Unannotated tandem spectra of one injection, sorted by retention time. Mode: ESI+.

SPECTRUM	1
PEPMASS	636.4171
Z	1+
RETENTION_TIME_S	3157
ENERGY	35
ProductMz       int
  367.168       999
  618.229       333
  323.066       321
  411.089       255
  337.111       242
  297.104       190
  309.001       186
  341.211       180
  381.049       153
  265.026       147
  474.387       125
  278.990       111
  253.158       104
  220.988       101
  327.157        97
  352.814        92
  283.219        90
  292.861        73

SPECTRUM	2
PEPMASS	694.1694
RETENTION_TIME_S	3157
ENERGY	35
ProductMz       int
  271.097       999
  519.100       272
  272.194       134
  520.217        63
  445.068        50

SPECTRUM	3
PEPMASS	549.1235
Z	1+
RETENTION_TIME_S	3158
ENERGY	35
ProductMz       int
  301.093       999
  463.062        56

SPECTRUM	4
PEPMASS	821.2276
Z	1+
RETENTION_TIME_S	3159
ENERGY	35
ProductMz       int
  355.183       999
  287.107       774
  802.849       734
  517.139       543
  535.172       533
  372.911       314
  487.161       252
  337.272       208
  773.235       158
  499.173       154
  772.445       145
  623.095       127
  640.484       113
  421.254       110
  338.986        96
  321.167        96
  325.225        91
  645.583        88

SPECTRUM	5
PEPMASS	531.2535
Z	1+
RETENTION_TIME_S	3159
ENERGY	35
ProductMz       int
  473.330       999
  513.227       892
  261.254       304
  487.276        74
  384.208        68
  251.024        42

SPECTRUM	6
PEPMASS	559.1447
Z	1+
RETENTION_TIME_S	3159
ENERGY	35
ProductMz       int
  394.963       999
  541.146       912
  515.222       560
  540.308       463
  523.180       309
  376.957       259
  430.313       250
  333.126       218
  396.382       201
  413.328       200
  499.375       191
  230.891       181
  212.996       179
  273.019       172
  311.051       160
  393.027       156
  339.898       141
  313.212       138

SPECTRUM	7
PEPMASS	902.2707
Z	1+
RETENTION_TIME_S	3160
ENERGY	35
ProductMz       int
  740.338       999
  722.534       283
  884.234       214
  651.511       151
  866.333       148
  858.373       138
  870.205       113
  632.274       107
  599.191        80
  738.383        68
  885.798        65
  534.610        54
  811.643        50
  581.366        46
  737.405        44
  503.935        43

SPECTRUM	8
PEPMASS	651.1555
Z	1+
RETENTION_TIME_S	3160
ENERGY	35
ProductMz       int
  271.072       999
  519.143       619
  565.113        65
  433.140        49

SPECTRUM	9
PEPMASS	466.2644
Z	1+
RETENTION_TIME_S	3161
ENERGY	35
ProductMz       int
  448.161       999
  449.207       997
  287.118       672
  294.959       489
  316.934       372
  251.011       370
  137.034       353
  381.276       236
  413.151       212
  268.719       196
  453.368       193
  155.036       186
  420.412       181
  291.196       181
  418.725       177
  434.344       154
  406.158       142
  257.100       135

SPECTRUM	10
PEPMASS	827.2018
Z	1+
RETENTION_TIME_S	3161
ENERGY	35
ProductMz       int
  519.078       999
  271.093       610
  433.184        77
  291.145        56
  579.173        53
  651.230        49

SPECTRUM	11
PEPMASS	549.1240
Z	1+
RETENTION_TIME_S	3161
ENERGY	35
ProductMz       int
  301.093       999
  463.086        48

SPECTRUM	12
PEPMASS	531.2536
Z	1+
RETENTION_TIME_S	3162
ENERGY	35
ProductMz       int
  513.228       999
  473.279       704
  261.291       208
  487.302       140
  472.669        86
  384.319        85
  514.441        60
  279.256        59
  402.264        45

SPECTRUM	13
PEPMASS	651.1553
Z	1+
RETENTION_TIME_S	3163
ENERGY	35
ProductMz       int
  271.082       999
  519.115       593
  565.161        55
  433.199        43

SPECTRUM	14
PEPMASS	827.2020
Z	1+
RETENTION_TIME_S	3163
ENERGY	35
ProductMz       int
  519.096       999
  271.058       611
  432.961        67
  579.094        55

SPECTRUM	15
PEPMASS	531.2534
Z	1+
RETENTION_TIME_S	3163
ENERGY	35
ProductMz       int
  513.133       999
  473.336       831
  261.299       187
  384.153        93
  251.154        78
  472.698        74
  486.854        67
  402.287        66
  468.062        40

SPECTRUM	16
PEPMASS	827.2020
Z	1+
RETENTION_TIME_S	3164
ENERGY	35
ProductMz       int
  520.195       999
  519.065       780
  271.069       585
  272.156       357
  580.181        67
  433.093        55
  434.150        49
  291.150        47
  652.220        45
  810.085        43

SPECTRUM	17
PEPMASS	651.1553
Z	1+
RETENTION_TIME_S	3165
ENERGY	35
ProductMz       int
  271.061       999
  519.142       592
  564.979        50
  433.009        48

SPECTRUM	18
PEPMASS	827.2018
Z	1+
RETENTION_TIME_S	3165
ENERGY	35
ProductMz       int
  519.135       999
  271.083       577
  433.162        61
  579.122        48
  291.129        41

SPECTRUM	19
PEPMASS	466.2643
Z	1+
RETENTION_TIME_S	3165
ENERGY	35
ProductMz       int
  448.074       999
  287.189       649
  449.159       587
  294.997       559
  399.067       273
  420.306       229
  279.132       222
  422.434       216
  269.215       212
  406.441       200
  257.064       199
  423.215       181
  168.968       169
  272.252       164
  199.944       160
  181.094       153
  404.340       143
  436.162       135

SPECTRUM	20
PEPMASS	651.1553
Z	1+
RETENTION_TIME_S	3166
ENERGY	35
ProductMz       int
  271.060       999
  272.102       719
  520.108       671
  519.145       357
  566.056        65

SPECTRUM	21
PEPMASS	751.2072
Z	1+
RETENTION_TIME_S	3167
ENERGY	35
ProductMz       int
  519.120       999
  271.072       980
  503.188       119
  233.114        84
  433.108        61

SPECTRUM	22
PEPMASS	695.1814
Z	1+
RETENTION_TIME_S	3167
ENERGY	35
ProductMz       int
  315.105       999
  563.084       459
  299.121        64
  609.005        60

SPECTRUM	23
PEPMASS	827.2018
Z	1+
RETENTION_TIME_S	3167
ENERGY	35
ProductMz       int
  520.142       999
  519.114       674
  271.051       601
  272.083       380
  291.164        69
  433.056        65
  580.325        53
  434.102        48
  742.061        42
  652.144        41

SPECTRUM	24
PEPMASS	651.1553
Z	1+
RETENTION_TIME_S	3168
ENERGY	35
ProductMz       int
  271.066       999
  272.039       602
  520.127       596
  519.088       480
  566.028        52
  565.081        49
  433.239        46

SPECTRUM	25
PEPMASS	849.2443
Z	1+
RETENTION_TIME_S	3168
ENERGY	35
ProductMz       int
  519.069       999
  831.099       570
  271.100       434
  787.167       243
  565.176        93
  583.130        83
  433.127        71
  813.256        51

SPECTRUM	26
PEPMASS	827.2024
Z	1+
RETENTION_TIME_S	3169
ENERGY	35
ProductMz       int
  520.115       999
  519.163       761
  271.096       582
  272.129       335
  580.215        77
  434.150        74
  433.048        51
  652.195        50

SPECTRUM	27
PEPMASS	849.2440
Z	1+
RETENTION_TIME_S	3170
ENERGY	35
ProductMz       int
  519.195       999
  831.250       536
  271.134       421
  787.205       218
  565.189        91
  830.603        72
  583.171        67
  813.208        55
  433.196        40

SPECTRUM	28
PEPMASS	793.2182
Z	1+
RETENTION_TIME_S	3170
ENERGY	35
ProductMz       int
  519.086       999
  271.048       853
  433.148        91
  545.193        49

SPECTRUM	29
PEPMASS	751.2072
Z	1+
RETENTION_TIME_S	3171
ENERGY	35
ProductMz       int
  519.065       999
  271.048       938
  503.129        97
  233.115        70
  433.135        69

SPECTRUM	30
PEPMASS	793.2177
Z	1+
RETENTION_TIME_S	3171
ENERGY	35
ProductMz       int
  519.100       999
  271.059       856
  433.104        96
  545.119        45

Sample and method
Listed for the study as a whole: Petroselinum crispum, blank sample
Acquired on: LTQ-FT (Thermo Fisher Scientific)
Sample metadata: organism: Petroselinum crispum; cultivar: Paramount; tissue: shoot; treatment: greenhouse grown, 34S labeled
Title: LC-MS analysis of parsley
Accession: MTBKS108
